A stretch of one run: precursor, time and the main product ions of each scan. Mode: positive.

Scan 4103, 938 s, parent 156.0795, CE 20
mz  I(rel)
110.071  1000
83.060  271
98.975  223

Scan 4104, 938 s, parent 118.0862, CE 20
mz  I(rel)
118.087  1000

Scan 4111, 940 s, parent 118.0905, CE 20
mz  I(rel)
118.086  1000

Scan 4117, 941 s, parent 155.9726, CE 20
mz  I(rel)
110.071  1000
83.060  312
98.974  263

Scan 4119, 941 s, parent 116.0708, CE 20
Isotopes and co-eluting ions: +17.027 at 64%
mz  I(rel)
72.080  1000

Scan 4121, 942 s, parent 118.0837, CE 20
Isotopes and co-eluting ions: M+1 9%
mz  I(rel)
118.086  1000

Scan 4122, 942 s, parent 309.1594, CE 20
mz  I(rel)
309.164  1000
84.081  846
128.071  725
273.144  630
291.156  517
225.122  458
130.087  344
110.060  103
81.033  94
96.044  94

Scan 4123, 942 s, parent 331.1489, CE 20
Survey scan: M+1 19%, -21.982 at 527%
mz  I(rel)
331.147  1000

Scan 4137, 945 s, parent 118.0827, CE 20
mz  I(rel)
118.086  1000

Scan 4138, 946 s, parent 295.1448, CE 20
mz  I(rel)
70.065  1000
277.138  953
116.070  889

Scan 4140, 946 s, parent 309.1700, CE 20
mz  I(rel)
84.081  1000
128.070  626
273.145  602
225.123  518
130.086  448
291.155  434
110.060  178
147.113  126
81.033  102
111.044  101

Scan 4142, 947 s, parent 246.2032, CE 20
mz  I(rel)
246.206  1000
88.076  259

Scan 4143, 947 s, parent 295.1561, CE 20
mz  I(rel)
70.065  1000
116.071  698
277.138  544

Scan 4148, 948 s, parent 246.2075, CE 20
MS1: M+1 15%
mz  I(rel)
246.206  1000
88.076  517

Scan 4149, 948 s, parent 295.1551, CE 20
mz  I(rel)
116.070  1000
70.065  964
277.137  581
259.127  441

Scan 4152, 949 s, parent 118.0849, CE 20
mz  I(rel)
118.087  1000

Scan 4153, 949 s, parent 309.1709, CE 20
mz  I(rel)
84.081  1000
128.070  577
273.145  417
130.087  374
291.153  317
225.123  304
81.033  96
110.058  95
292.157  88
147.113  82

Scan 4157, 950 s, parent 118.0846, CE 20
mz  I(rel)
118.086  1000

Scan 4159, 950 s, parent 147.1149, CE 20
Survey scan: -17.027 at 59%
mz  I(rel)
84.081  1000

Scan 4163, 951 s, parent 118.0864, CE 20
mz  I(rel)
118.086  1000
72.081  311

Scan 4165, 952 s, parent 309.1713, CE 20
mz  I(rel)
84.081  1000
128.070  612
273.144  436
130.086  410
225.122  289
291.154  239
82.065  113
110.060  105
147.113  102

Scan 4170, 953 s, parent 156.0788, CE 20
mz  I(rel)
110.071  1000
83.060  378
98.975  236

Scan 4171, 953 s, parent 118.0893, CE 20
mz  I(rel)
118.087  1000

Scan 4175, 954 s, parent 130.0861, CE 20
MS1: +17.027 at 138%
mz  I(rel)
84.081  1000

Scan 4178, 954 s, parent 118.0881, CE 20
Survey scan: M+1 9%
mz  I(rel)
118.086  1000

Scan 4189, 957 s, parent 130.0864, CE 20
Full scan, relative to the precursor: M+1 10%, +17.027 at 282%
mz  I(rel)
84.081  1000
130.086  225

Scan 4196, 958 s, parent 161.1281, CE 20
mz  I(rel)
84.081  1000

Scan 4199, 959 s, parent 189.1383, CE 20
mz  I(rel)
70.065  1000

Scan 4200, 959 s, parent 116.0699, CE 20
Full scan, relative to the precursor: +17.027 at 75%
mz  I(rel)
70.065  1000

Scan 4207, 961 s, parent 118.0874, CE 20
mz  I(rel)
118.086  1000

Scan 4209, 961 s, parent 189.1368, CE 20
mz  I(rel)
70.065  1000

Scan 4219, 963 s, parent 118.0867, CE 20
mz  I(rel)
118.086  1000
70.065  269

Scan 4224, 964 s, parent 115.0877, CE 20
mz  I(rel)
70.066  1000

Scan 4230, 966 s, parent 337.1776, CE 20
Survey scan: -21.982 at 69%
mz  I(rel)
337.169  1000

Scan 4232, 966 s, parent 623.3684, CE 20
mz  I(rel)
477.272  1000
331.165  909
147.112  753

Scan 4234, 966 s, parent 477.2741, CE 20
mz  I(rel)
147.112  1000

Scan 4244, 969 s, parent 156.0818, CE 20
mz  I(rel)
110.072  1000
98.975  267

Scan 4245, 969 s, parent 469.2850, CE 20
mz  I(rel)
147.113  1000
353.146  649

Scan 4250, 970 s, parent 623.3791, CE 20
mz  I(rel)
331.164  1000
477.273  907
147.112  719

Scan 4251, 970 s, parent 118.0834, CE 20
mz  I(rel)
118.086  1000

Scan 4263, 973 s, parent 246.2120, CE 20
mz  I(rel)
246.205  1000

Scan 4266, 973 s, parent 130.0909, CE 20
mz  I(rel)
84.081  1000
70.065  41
85.084  40
67.055  27

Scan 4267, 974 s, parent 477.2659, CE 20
mz  I(rel)
147.112  1000
331.164  733

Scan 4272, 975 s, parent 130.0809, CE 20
mz  I(rel)
84.081  1000
85.084  63
70.065  45
67.054  25

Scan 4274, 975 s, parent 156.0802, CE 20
mz  I(rel)
110.071  1000

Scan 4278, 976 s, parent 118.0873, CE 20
mz  I(rel)
118.086  1000

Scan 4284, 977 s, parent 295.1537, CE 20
mz  I(rel)
147.112  1000
130.086  418
84.081  285
148.115  96
116.071  26
131.088  25
70.065  24
85.085  21

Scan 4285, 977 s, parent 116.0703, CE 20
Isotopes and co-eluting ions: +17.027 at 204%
mz  I(rel)
70.065  1000

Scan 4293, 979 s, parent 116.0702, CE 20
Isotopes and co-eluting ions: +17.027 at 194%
mz  I(rel)
70.065  1000

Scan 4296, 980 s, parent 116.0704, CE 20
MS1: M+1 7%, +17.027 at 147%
mz  I(rel)
70.065  1000

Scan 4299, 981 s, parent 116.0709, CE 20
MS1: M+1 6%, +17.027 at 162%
mz  I(rel)
70.065  1000

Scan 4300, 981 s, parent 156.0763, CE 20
mz  I(rel)
110.071  1000

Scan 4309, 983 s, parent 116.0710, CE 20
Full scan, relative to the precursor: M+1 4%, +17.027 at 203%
mz  I(rel)
70.065  1000
116.070  125

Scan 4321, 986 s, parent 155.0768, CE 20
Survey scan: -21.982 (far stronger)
mz  I(rel)
110.072  1000

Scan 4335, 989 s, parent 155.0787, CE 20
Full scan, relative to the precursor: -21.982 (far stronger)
mz  I(rel)
110.072  1000

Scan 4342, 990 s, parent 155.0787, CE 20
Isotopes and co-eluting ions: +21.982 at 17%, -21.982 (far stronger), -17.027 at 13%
mz  I(rel)
110.071  1000

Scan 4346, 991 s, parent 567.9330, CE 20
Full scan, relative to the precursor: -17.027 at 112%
mz  I(rel)
420.915  1000

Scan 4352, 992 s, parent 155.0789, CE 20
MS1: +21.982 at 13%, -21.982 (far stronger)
mz  I(rel)
110.071  1000

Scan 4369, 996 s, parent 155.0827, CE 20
mz  I(rel)
110.072  1000

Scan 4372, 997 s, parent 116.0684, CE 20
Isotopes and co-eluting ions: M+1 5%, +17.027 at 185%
mz  I(rel)
70.065  1000
116.070  110
71.069  44

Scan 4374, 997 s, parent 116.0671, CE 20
mz  I(rel)
70.065  1000
116.071  101
71.068  47

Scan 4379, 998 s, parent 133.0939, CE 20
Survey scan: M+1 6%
mz  I(rel)
70.065  1000
116.071  171
71.069  42

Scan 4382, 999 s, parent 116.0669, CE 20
mz  I(rel)
70.065  1000
116.071  98
71.069  42

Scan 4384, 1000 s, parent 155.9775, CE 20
mz  I(rel)
110.072  1000
98.975  902

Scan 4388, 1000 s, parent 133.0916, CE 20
mz  I(rel)
70.065  1000
116.071  192
71.068  38
115.087  22

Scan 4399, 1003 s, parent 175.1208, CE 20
mz  I(rel)
70.065  1000

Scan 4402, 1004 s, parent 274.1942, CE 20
mz  I(rel)
98.975  1000
72.081  670
175.118  488

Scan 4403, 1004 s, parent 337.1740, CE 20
mz  I(rel)
337.170  1000

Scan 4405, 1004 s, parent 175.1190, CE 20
mz  I(rel)
70.065  1000

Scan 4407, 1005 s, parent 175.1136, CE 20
mz  I(rel)
70.065  1000
116.071  258

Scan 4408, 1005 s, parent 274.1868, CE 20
mz  I(rel)
274.186  1000
98.975  661
175.118  474
72.081  429
116.987  386

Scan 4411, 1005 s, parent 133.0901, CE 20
mz  I(rel)
70.065  1000
116.071  157
71.069  46

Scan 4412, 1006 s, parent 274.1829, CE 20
mz  I(rel)
72.081  1000
98.975  729
175.119  624

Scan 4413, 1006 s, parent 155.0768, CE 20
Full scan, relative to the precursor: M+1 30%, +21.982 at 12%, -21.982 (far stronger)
mz  I(rel)
110.071  1000

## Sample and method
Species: Homo sapiens
Mass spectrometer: Bruker Impact II QqTOF
Clinical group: compensated NAFLD-related cirrhosis
Method: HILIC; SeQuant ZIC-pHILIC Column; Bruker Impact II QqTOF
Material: serum
Sample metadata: chromatography: HILIC; SeQuant ZIC-pHILIC Column
Dataset: Cirrhosis-related metabolomics study
Repository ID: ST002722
